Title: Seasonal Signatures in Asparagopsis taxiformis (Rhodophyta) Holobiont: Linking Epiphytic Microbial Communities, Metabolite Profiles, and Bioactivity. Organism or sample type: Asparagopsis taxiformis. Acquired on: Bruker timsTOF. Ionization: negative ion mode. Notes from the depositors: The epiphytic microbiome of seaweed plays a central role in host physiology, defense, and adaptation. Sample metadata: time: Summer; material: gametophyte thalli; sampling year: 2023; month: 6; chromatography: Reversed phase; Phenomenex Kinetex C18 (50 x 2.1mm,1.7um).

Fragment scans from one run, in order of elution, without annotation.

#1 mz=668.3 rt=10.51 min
[113.0,370],[116.9,999],[126.9,569],[312.3,430],[613.3,529]

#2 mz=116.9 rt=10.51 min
[100.9,383],[116.9,999]

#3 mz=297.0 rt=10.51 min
[149.0,320],[265.0,420],[266.0,95],[281.0,190],[297.0,346]
[297.3,999]

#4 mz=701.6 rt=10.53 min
[126.9,42],[312.3,109],[313.3,49],[641.6,999],[642.6,482]
[643.6,147]

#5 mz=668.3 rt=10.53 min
[116.9,999],[126.9,815],[312.3,373],[467.2,194]

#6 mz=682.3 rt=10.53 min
[126.9,923],[287.0,263],[287.0,234],[310.3,222],[312.3,999]
[313.3,374],[351.3,216],[365.3,222],[458.3,315],[459.3,269]
[562.3,234]

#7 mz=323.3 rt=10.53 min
[323.3,999]

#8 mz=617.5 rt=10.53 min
[126.9,319],[283.3,150],[363.2,999],[364.2,277],[365.2,137]
[531.4,755],[532.4,292],[533.4,281],[557.6,100],[601.5,744]
[602.4,140],[602.5,504],[603.5,194],[617.5,510]

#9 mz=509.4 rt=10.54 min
[126.9,999]

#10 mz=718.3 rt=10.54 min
[126.9,176],[312.3,999],[313.3,231],[315.2,108],[323.0,93]

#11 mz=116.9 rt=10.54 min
[100.9,423],[116.7,67],[116.9,999]

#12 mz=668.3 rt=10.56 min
[116.9,999],[126.9,779],[299.2,463],[620.5,390]

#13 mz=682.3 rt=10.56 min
[126.9,765],[287.0,179],[312.3,999],[313.3,179],[458.3,310]
[478.3,183],[533.4,191]

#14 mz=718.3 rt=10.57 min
[126.9,264],[282.3,142],[284.3,93],[312.3,999],[313.3,269]
[321.0,195],[598.3,98],[670.6,93]

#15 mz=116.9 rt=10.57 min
[100.9,519],[116.9,999]

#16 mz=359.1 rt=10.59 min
[137.0,123],[211.0,396],[265.0,451],[266.0,97],[281.0,396]
[299.0,95],[359.1,999],[359.3,86]

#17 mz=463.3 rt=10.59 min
[405.3,999]

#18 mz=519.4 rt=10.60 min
[126.9,74],[461.4,56],[473.4,999],[473.9,59],[474.4,347]

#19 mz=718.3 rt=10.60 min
[126.9,153],[282.3,135],[312.3,999],[313.3,348],[681.6,112]

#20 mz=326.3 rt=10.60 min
[325.2,999]

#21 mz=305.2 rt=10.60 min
[219.1,999],[221.1,363],[289.2,636],[290.2,262],[305.2,726]
[305.2,198]

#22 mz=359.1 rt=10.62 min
[125.0,102],[137.0,92],[151.1,102],[211.0,298],[265.0,416]
[281.0,238],[299.0,86],[299.0,102],[359.1,999]

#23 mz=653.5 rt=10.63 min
[113.0,299],[126.0,299],[126.9,331],[165.0,309],[255.2,410]
[256.2,244],[282.3,239],[297.2,239],[323.3,350],[324.3,175]
[341.2,290],[653.5,999]

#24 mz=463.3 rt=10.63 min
[343.3,999]

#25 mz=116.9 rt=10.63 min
[100.9,371],[116.9,999]

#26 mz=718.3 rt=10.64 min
[126.9,55],[262.3,56],[282.3,162],[312.3,999],[313.3,131]
[534.3,54],[578.3,62]

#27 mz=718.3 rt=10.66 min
[126.9,135],[282.3,87],[312.3,999],[313.3,302],[323.0,54]
[327.3,77],[328.3,47],[670.6,66]

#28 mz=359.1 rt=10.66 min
[137.0,247],[211.0,578],[255.2,157],[265.0,582],[281.0,489]
[281.2,242],[359.1,999]

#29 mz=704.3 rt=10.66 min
[116.9,56],[126.9,47],[171.1,42],[641.6,90],[642.6,999]
[643.6,467],[644.6,298],[645.6,48]

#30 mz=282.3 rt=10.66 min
[173.5,766],[282.3,999]

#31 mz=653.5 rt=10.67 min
[113.0,999],[116.9,81],[126.9,80],[163.0,84],[234.2,58]
[255.2,136],[312.3,73],[653.5,261]

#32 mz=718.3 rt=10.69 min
[126.9,63],[312.3,999],[313.3,162]

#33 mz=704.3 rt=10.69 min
[126.9,139],[312.3,82],[641.6,170],[642.6,999],[643.6,426]
[644.6,111],[645.6,48]

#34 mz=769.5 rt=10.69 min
[116.9,170],[126.9,949],[253.2,88],[293.2,113],[301.2,163]
[441.3,120],[678.4,102],[769.5,999]

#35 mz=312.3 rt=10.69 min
[311.3,735],[312.3,999],[312.3,848]

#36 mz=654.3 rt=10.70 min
[113.0,999],[119.0,131],[161.1,60],[163.0,146],[312.3,103]
[323.3,93],[353.3,76],[457.7,66],[654.5,51]

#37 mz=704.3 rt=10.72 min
[116.9,43],[126.9,125],[312.3,42],[641.6,195],[642.6,999]
[643.6,290],[644.6,160],[702.5,49]

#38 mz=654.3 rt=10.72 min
[113.0,517],[119.0,648],[126.9,43],[155.0,44],[163.0,999]
[312.3,358],[313.3,198],[341.2,45]

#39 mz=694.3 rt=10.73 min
[116.9,320],[126.7,404],[126.9,999],[256.2,359],[486.5,397]
[531.4,374]

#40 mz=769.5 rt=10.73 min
[126.9,999],[253.2,166],[294.2,56],[303.2,59],[441.3,56]
[442.2,67],[488.6,71],[769.5,565]

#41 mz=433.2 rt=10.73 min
[256.2,999],[356.3,999]

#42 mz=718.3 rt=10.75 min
[312.3,999],[313.3,186]

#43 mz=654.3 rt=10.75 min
[113.0,102],[119.0,467],[163.0,999],[312.3,319],[313.3,50]

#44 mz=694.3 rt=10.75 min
[126.9,999],[301.2,546],[365.3,533]

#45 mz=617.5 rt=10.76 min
[116.9,999],[117.9,107],[126.9,62],[363.2,662],[364.2,181]
[531.4,593],[532.4,248],[533.4,99],[601.4,396],[602.5,197]
[603.5,105],[617.5,351]

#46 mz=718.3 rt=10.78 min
[312.3,999],[313.3,195]

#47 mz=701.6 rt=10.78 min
[312.3,86],[641.6,999],[642.6,519],[643.6,116]

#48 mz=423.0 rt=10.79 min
[365.2,999]

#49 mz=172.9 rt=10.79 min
[154.9,999]

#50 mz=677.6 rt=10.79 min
[126.9,999],[677.4,721],[677.5,911]

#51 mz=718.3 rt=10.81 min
[312.3,999],[313.3,209]

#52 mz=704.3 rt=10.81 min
[306.0,46],[312.3,416],[313.3,104],[641.6,197],[642.6,999]
[643.6,445],[644.6,121],[702.5,60]

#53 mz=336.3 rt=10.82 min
[336.3,999]

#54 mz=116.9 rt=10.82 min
[100.9,380],[116.9,999]

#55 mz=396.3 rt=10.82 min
[336.3,999]

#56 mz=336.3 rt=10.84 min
[336.3,999]

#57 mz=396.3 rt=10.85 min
[336.3,999]

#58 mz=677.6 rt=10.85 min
[126.9,999],[677.5,790]

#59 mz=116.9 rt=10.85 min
[100.9,485],[116.9,999]

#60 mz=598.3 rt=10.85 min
[126.9,212],[283.0,107],[532.4,84],[533.4,999],[534.4,692]
[535.4,237]
